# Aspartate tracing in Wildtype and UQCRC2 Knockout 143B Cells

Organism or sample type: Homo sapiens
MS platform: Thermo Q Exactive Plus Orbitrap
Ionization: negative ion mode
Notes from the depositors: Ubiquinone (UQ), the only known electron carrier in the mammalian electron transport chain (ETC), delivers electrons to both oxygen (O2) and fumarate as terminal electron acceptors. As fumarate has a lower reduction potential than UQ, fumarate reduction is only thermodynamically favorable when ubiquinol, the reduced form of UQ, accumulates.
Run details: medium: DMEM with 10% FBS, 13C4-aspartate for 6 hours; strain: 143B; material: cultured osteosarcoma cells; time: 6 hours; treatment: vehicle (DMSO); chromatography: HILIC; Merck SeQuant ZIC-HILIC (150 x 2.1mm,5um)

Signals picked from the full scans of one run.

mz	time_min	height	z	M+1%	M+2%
187.071	6.11	5.4e5	-	-	-
101.059	6.11	3.3e5	-	-	-
98.023	6.11	2.1e5	-	-	-
93.033	6.16	4.2e6	-	-	-
155.107	6.18	2.5e5	-	-	-
116.927	6.21	3.6e5	-	-	-
146.045	6.23	3.2e6	1	7	1
98.023	6.23	2.9e5	-	-	-
116.034	6.25	3.5e5	-	-	-
94.036	6.25	3.0e5	-	-	-
74.023	6.25	2.8e5	-	-	-
115.039	6.28	2.2e5	-	-	-
101.059	6.35	3.2e5	-	-	-
93.033	6.42	4.1e6	1	8	-
166.053	6.42	2.7e6	1	6	-
116.927	6.42	4.1e5	-	-	-
121.039	6.47	2.3e5	-	-	-
115.039	6.47	2.2e5	-	-	-
106.040	6.50	9.2e5	-	-	-
94.036	6.50	2.8e5	-	-	-
132.055	6.50	2.5e5	-	-	-
129.054	6.52	2.6e5	-	-	-
155.107	6.55	2.3e5	-	-	-
116.927	6.57	3.8e5	-	-	-
93.033	6.59	4.0e6	-	-	-
116.070	6.62	4.3e6	1	6	-
106.040	6.67	6.9e5	1	5	-
107.035	6.67	3.0e5	-	-	-
76.969	6.71	5.7e5	-	-	-
151.025	6.74	2.3e5	-	-	-
93.033	6.76	4.0e6	-	-	-
172.957	6.79	5.5e5	-	-	-
101.059	6.79	3.2e5	-	-	-
114.055	6.81	4.9e5	1	6	-
116.927	6.96	4.2e5	-	-	-
180.066	7.03	7.9e6	1	10	1
391.154	7.03	1.0e6	-	-	-
354.032	7.03	4.5e5	1	14	7
170.996	7.03	3.3e5	-	-	-
399.096	7.03	2.8e5	-	-	-
383.122	7.05	1.3e6	1	19	3
116.070	7.08	7.2e5	-	-	-
212.023	7.10	6.0e5	-	-	-
202.048	7.10	6.0e5	1	11	-
194.905	7.10	3.0e5	-	-	-
93.033	7.15	3.8e6	-	-	-
116.070	7.20	6.6e5	-	-	-
154.946	7.25	3.5e5	-	-	-
129.054	7.29	2.7e5	-	-	-
115.039	7.29	2.2e5	-	-	-
94.979	7.32	1.5e6	-	-	-
116.927	7.32	4.3e5	-	-	-
93.033	7.42	4.0e6	-	-	-
76.969	7.42	6.0e5	-	-	-
129.054	7.42	2.4e5	-	-	-
106.040	7.44	8.0e5	1	6	-
116.070	7.44	5.7e5	-	-	-
107.035	7.44	2.9e5	-	-	-
121.039	7.44	2.3e5	-	-	-
132.055	7.44	2.1e5	-	-	-
116.927	7.46	4.2e5	-	-	-
135.029	7.49	2.1e6	1	4	-
93.033	7.54	4.0e6	-	-	-
116.070	7.56	5.3e5	-	-	-
93.033	7.61	4.2e6	1	7	-
245.043	7.61	1.1e6	1	7	1
106.040	7.61	1.1e6	-	-	-
107.035	7.61	4.3e5	-	-	-
101.059	7.61	3.1e5	1	8	-
132.055	7.61	2.6e5	-	-	-
121.039	7.61	2.5e5	-	-	-
109.039	7.61	2.5e5	-	-	-
116.927	7.63	3.9e5	-	-	-
94.036	7.73	2.8e5	-	-	-
181.071	7.78	1.5e6	1	7	-
116.927	7.78	4.0e5	-	-	-
93.033	7.88	3.8e6	-	-	-
106.040	7.88	8.7e5	1	7	-
107.035	7.88	2.9e5	-	-	-
132.055	7.88	2.1e5	-	-	-
202.071	7.93	2.2e5	-	-	-
165.836	7.95	5.0e5	-	-	-
163.839	7.95	4.9e5	-	-	-
210.931	7.95	2.5e5	-	-	-
217.048	7.97	2.0e6	1	6	36
208.934	7.97	5.8e5	-	-	-
92.927	7.97	3.5e5	-	-	-
94.924	7.97	2.3e5	-	-	-
232.924	7.97	2.2e5	-	-	-
157.036	8.00	3.8e5	-	-	-
132.867	8.00	3.4e5	-	-	-
78.958	8.00	2.3e5	-	-	-
165.039	8.02	3.7e5	-	-	-
290.088	8.02	2.6e5	1	13	-
196.064	8.02	2.2e5	-	-	-
275.054	8.03	4.0e5	1	10	33
152.871	8.07	2.9e5	-	-	-
308.098	8.07	1.6e6	1	11	2
331.001	8.07	2.6e5	1	12	-
171.005	8.12	3.3e6	1	3	2
256.095	8.12	9.4e5	1	11	-
318.095	8.12	8.6e5	1	10	2
197.021	8.12	8.0e5	-	-	-
249.109	8.12	2.0e5	1	8	-
118.050	8.14	1.4e7	1	4	1
74.023	8.14	1.3e6	-	-	-
549.175	8.14	5.5e5	1	17	32
78.958	8.14	4.2e5	-	-	-
80.915	8.14	3.1e5	-	-	-
72.008	8.14	2.7e5	-	-	-
245.923	8.14	2.2e5	-	-	-
242.079	8.15	1.0e7	1	8	1
292.072	8.15	5.3e6	1	9	33
329.005	8.15	3.8e5	1	9	-
347.075	8.24	6.7e5	1	14	35
215.032	8.26	1.0e7	1	7	34
246.057	8.26	4.2e5	-	-	-
130.061	8.26	2.3e5	-	-	-
162.841	8.28	7.0e5	-	-	-
88.039	8.28	6.8e5	-	-	-
164.838	8.28	6.5e5	-	-	-
130.050	8.28	3.1e5	-	-	-
166.834	8.28	2.7e5	-	-	-
80.915	8.31	4.3e5	-	-	-
195.050	8.33	2.2e6	-	-	-
143.106	8.33	8.4e5	-	-	-
168.042	8.33	5.2e5	1	5	-
307.114	8.33	4.6e5	1	14	-
160.841	8.33	3.6e5	-	-	-
698.078	8.34	3.6e5	1	28	36
134.893	8.36	1.4e6	-	-	-
78.917	8.36	4.5e5	-	-	-
132.867	8.36	4.4e5	-	-	-
139.983	8.36	4.1e5	-	-	-
162.838	8.36	4.0e5	-	-	-
576.030	8.36	4.0e5	1	19	33
134.864	8.36	2.4e5	-	-	-
98.965	8.36	2.1e5	-	-	-
540.053	8.38	2.2e6	1	18	-
197.807	8.38	5.0e5	-	-	-
136.890	8.38	4.5e5	-	-	-
346.055	8.38	4.3e5	-	-	-
195.810	8.38	4.2e5	-	-	-
199.804	8.38	2.6e5	-	-	-
349.077	8.39	2.7e5	1	24	54
128.034	8.40	2.8e6	-	-	-
106.040	8.40	5.7e5	-	-	-
109.039	8.40	4.3e5	-	-	-
93.033	8.43	2.9e6	-	-	-
662.102	8.43	1.1e6	1	26	6
123.044	8.43	7.8e5	-	-	-
203.020	8.43	6.0e5	-	-	-
145.053	8.43	2.7e5	-	-	-
145.055	8.45	4.7e5	1	7	-
128.053	8.45	4.5e5	-	-	-
154.061	8.48	1.6e6	1	8	-
143.107	8.48	1.1e6	-	-	-
94.979	8.48	9.2e5	-	-	-
139.983	8.48	6.3e5	-	-	-
146.058	8.48	5.5e5	1	5	-
101.071	8.48	3.8e5	-	-	-
325.125	8.48	3.6e5	1	13	-
167.043	8.48	2.1e5	-	-	-
313.113	8.48	1.1e6	1	13	2
145.061	8.50	7.5e7	1	0	1
127.050	8.50	8.4e6	-	-	-
146.064	8.50	4.2e6	1	2	-
109.039	8.50	6.8e5	1	6	-
459.169	8.50	6.5e5	1	27	12
218.066	8.50	5.0e5	1	15	-
125.034	8.50	3.6e5	-	-	-
129.054	8.50	2.8e5	-	-	-
493.120	8.50	2.7e5	1	39	36
356.149	8.50	2.1e5	1	18	4
79.956	8.52	6.4e5	-	-	-
94.979	8.55	9.2e5	-	-	-
107.035	8.55	2.3e5	-	-	-
121.028	8.57	9.9e5	-	-	-
106.040	8.57	9.4e5	-	-	-
144.065	8.57	5.6e5	-	-	-
292.058	8.57	4.9e5	-	-	-
438.115	8.57	2.8e5	1	21	18
335.095	8.57	2.2e5	-	-	-
377.085	8.57	2.1e5	-	-	-
124.006	8.60	3.1e7	1	2	5
143.107	8.60	1.3e6	-	-	-
123.044	8.60	9.1e5	-	-	-
130.086	8.60	6.7e5	1	8	-
487.178	8.60	3.2e5	1	19	6
125.005	8.60	2.5e5	-	-	-
115.039	8.60	2.3e5	-	-	-
302.099	8.60	2.1e5	1	17	-
271.004	8.62	7.5e5	1	5	12
249.022	8.62	3.8e5	-	-	-
466.123	8.62	1.6e6	1	16	3
396.006	8.62	2.4e5	1	23	26
188.055	8.67	2.2e7	1	8	1
121.028	8.67	9.4e5	-	-	-
231.062	8.67	9.4e5	1	10	1
170.045	8.67	9.0e5	-	-	-
191.066	8.67	4.4e5	-	-	-
76.969	8.67	4.3e5	-	-	-
102.055	8.67	2.9e5	-	-	-
144.065	8.69	1.0e6	-	-	-
341.108	8.69	4.6e5	1	20	-
431.091	8.71	4.5e6	1	14	9
93.033	8.71	3.6e6	-	-	-
123.901	8.71	2.4e5	-	-	-
94.979	8.74	1.1e6	-	-	-
261.072	8.76	5.9e5	1	11	-
102.055	8.76	5.4e5	-	-	-
614.157	8.77	2.1e5	1	33	-
78.958	8.79	2.3e6	-	-	-
123.044	8.79	9.6e5	-	-	-
122.984	8.79	4.5e5	-	-	-
129.054	8.79	2.8e5	-	-	-
95.960	8.79	2.7e5	-	-	-
93.033	8.81	3.7e6	-	-	-
129.091	8.81	1.7e6	-	-	-
76.969	8.81	4.4e5	-	-	-
288.066	8.81	4.2e5	-	-	-
104.034	8.81	3.0e5	-	-	-
134.046	8.81	2.2e5	-	-	-
152.533	8.81	2.0e5	-	-	-
306.076	8.83	4.6e7	1	11	4
78.958	8.83	5.2e6	-	-	-
121.028	8.83	1.0e6	-	-	-
309.086	8.83	9.6e5	1	7	9
254.078	8.83	2.9e5	1	10	-
272.089	8.84	1.6e6	1	11	2
489.142	8.84	2.5e5	1	20	-
218.035	8.86	7.7e5	-	-	-
220.032	8.86	2.4e5	-	-	-
102.055	8.88	5.1e6	-	-	-
168.042	8.88	2.8e6	-	-	-
123.901	8.88	3.2e5	-	-	-
182.058	8.90	6.3e6	1	5	1
78.958	8.90	6.2e6	-	-	-
244.059	8.90	2.5e6	-	-	-
95.960	8.90	5.9e5	-	-	-
152.011	8.90	4.4e5	-	-	-
228.064	8.90	4.0e5	1	10	-
131.044	8.90	2.7e5	-	-	-
96.968	8.93	7.9e6	-	-	-
88.039	8.93	9.0e5	-	-	-
122.984	8.93	8.1e5	-	-	-
129.037	8.93	7.0e5	-	-	-
280.035	8.93	3.7e5	1	6	-
214.048	8.95	1.0e6	1	7	-
329.112	8.95	5.1e5	1	12	-
104.034	8.98	8.0e5	-	-	-
74.023	8.98	5.2e5	-	-	-
115.002	8.98	4.3e5	-	-	-
136.042	8.98	3.4e5	-	-	-
98.023	8.98	2.3e5	-	-	-
146.045	9.00	7.5e7	1	6	1
128.034	9.00	1.5e7	1	6	1
102.055	9.00	8.9e6	1	6	1
130.050	9.00	2.9e6	1	6	2
149.055	9.00	2.3e6	-	-	-
129.091	9.00	1.9e6	-	-	-
143.107	9.00	1.4e6	1	11	-
130.086	9.00	6.1e5	-	-	-
147.042	9.00	3.3e5	-	-	-
105.065	9.00	2.8e5	-	-	-
133.060	9.00	2.7e5	-	-	-
112.039	9.00	2.6e5	-	-	-
168.027	9.00	2.1e5	-	-	-
174.040	9.02	3.6e7	1	7	1
123.044	9.02	1.0e6	-	-	-
178.053	9.05	3.2e6	1	2	-
88.039	9.05	2.8e6	-	-	-
114.018	9.05	8.6e5	-	-	-
156.029	9.05	4.5e5	-	-	-
177.050	9.05	3.4e5	-	-	-
143.070	9.05	3.3e5	-	-	-
315.081	9.05	3.5e5	1	11	-
91.049	9.07	7.4e5	-	-	-
131.081	9.07	5.0e5	-	-	-
174.087	9.07	2.5e5	-	-	-
101.023	9.07	2.5e5	-	-	-
174.032	9.07	2.4e5	-	-	-
133.032	9.09	1.1e6	-	-	-
301.065	9.12	2.3e5	1	11	4
119.016	9.14	2.2e5	-	-	-
132.029	9.17	2.4e7	-	-	-
136.042	9.17	8.2e6	-	-	-
91.049	9.17	9.5e5	-	-	-
115.002	9.17	7.8e5	1	5	-
134.036	9.17	5.5e5	-	-	-
135.039	9.17	4.5e5	-	-	-
93.033	9.19	3.6e6	-	-	-
171.005	9.19	4.8e5	1	21	-
287.049	9.19	2.9e5	1	8	-
426.022	9.19	4.8e5	-	-	-
78.958	9.26	1.5e6	-	-	-
210.028	9.31	8.7e5	1	5	-
606.074	9.31	1.0e7	1	21	7
609.084	9.31	1.0e6	1	18	-
613.139	9.31	5.0e5	1	23	6
78.958	9.33	1.8e6	-	-	-
129.018	9.33	3.5e5	-	-	-
302.533	9.34	2.6e5	2	26	-
166.053	9.36	5.6e5	-	-	-
338.988	9.41	1.0e6	1	7	2
101.059	9.41	3.3e5	-	-	-
107.035	9.41	2.7e5	-	-	-
129.054	9.41	2.6e5	-	-	-
121.039	9.41	2.5e5	-	-	-
476.074	9.41	3.7e5	1	16	4
398.955	9.41	2.7e5	1	10	-
168.990	9.43	1.4e6	1	5	-
106.040	9.43	6.3e5	1	5	-
117.018	9.43	4.3e5	1	7	-
174.946	9.43	2.2e5	-	-	-
147.029	9.45	1.5e6	1	6	-
129.018	9.45	4.9e5	1	5	-
246.968	9.45	4.0e5	-	-	-
116.927	9.50	3.1e5	-	-	-
93.033	9.53	3.7e6	-	-	-
166.053	9.53	6.8e5	1	18	-
275.125	9.53	3.3e5	1	15	-
101.023	9.53	2.7e5	-	-	-
76.969	9.55	5.0e5	-	-	-
145.013	9.58	3.4e5	-	-	-
106.040	9.60	8.5e5	-	-	-
166.053	9.60	7.3e5	-	-	-
107.035	9.60	3.6e5	-	-	-
132.055	9.60	2.1e5	-	-	-
172.957	9.60	2.0e5	-	-	-
94.979	9.62	1.4e6	-	-	-
116.927	9.62	3.7e5	-	-	-
123.901	9.62	2.2e5	-	-	-
194.905	9.65	3.2e5	-	-	-
145.013	9.67	8.5e5	1	6	-
101.023	9.67	6.6e5	1	5	-
173.008	9.67	5.6e5	-	-	-
111.007	9.67	2.2e5	-	-	-
96.968	9.72	5.7e6	-	-	-
229.011	9.72	9.3e5	1	6	2
326.988	9.72	2.0e5	1	7	-
334.879	9.79	7.5e5	1	5	-
78.958	9.82	1.4e7	-	-	-
412.869	9.82	4.0e5	-	-	-
259.022	9.82	3.8e5	-	-	-
316.869	9.82	2.1e5	-	-	-
176.935	9.84	7.8e6	-	-	-
93.033	9.84	3.9e6	-	-	-
414.846	9.84	2.9e6	1	5	2
292.923	9.84	1.2e6	-	-	-
158.924	9.84	8.8e5	-	-	-
314.905	9.85	3.5e5	-	-	-
96.968	9.87	2.0e7	1	0	1
194.946	9.87	8.4e6	-	-	-
137.026	9.87	1.2e6	-	-	-
390.900	9.87	3.4e5	-	-	-
91.021	9.87	2.8e5	-	-	-
610.799	9.87	2.7e5	1	8	7
168.990	9.89	1.3e6	-	-	-
221.059	9.89	1.1e6	-	-	-
512.822	9.89	1.3e6	-	-	-
129.091	9.91	1.8e6	-	-	-
134.016	9.91	8.1e5	-	-	-
333.059	9.91	3.5e5	1	11	-
94.036	9.91	2.8e5	-	-	-
78.958	9.94	1.3e7	-	-	-
94.979	9.94	1.0e6	-	-	-
143.070	9.94	3.1e5	-	-	-
119.016	9.94	3.0e5	-	-	-
136.023	9.94	2.3e5	-	-	-
266.967	9.94	2.0e5	-	-	-
76.969	9.99	4.2e5	-	-	-
115.002	10.04	3.8e6	-	-	-
89.023	10.04	6.6e5	-	-	-
71.012	10.04	3.5e5	-	-	-
101.059	10.04	3.5e5	-	-	-
143.070	10.04	3.2e5	-	-	-
96.968	10.06	8.9e6	-	-	-
136.023	10.06	3.6e5	-	-	-
275.021	10.06	2.6e5	1	12	-
133.013	10.08	2.8e7	1	5	2
137.026	10.08	3.7e6	-	-	-
216.928	10.08	3.6e5	-	-	-
182.996	10.08	2.1e5	-	-	-
78.958	10.11	5.7e6	-	-	-
93.033	10.11	4.0e6	-	-	-
123.044	10.11	1.0e6	-	-	-
76.969	10.11	4.2e5	-	-	-
116.006	10.11	2.1e5	-	-	-
115.039	10.13	2.3e5	-	-	-
505.988	10.16	1.5e6	1	13	3
289.033	10.16	2.1e5	-	-	-
325.184	10.18	5.5e5	-	-	-
161.044	10.18	3.3e5	-	-	-
179.055	10.20	2.6e6	1	7	1
236.902	10.20	7.8e5	-	-	-
76.969	10.20	3.8e5	-	-	-
339.199	10.20	2.4e5	1	22	5
527.957	10.20	2.1e5	1	25	-
265.148	10.20	2.1e5	1	13	5
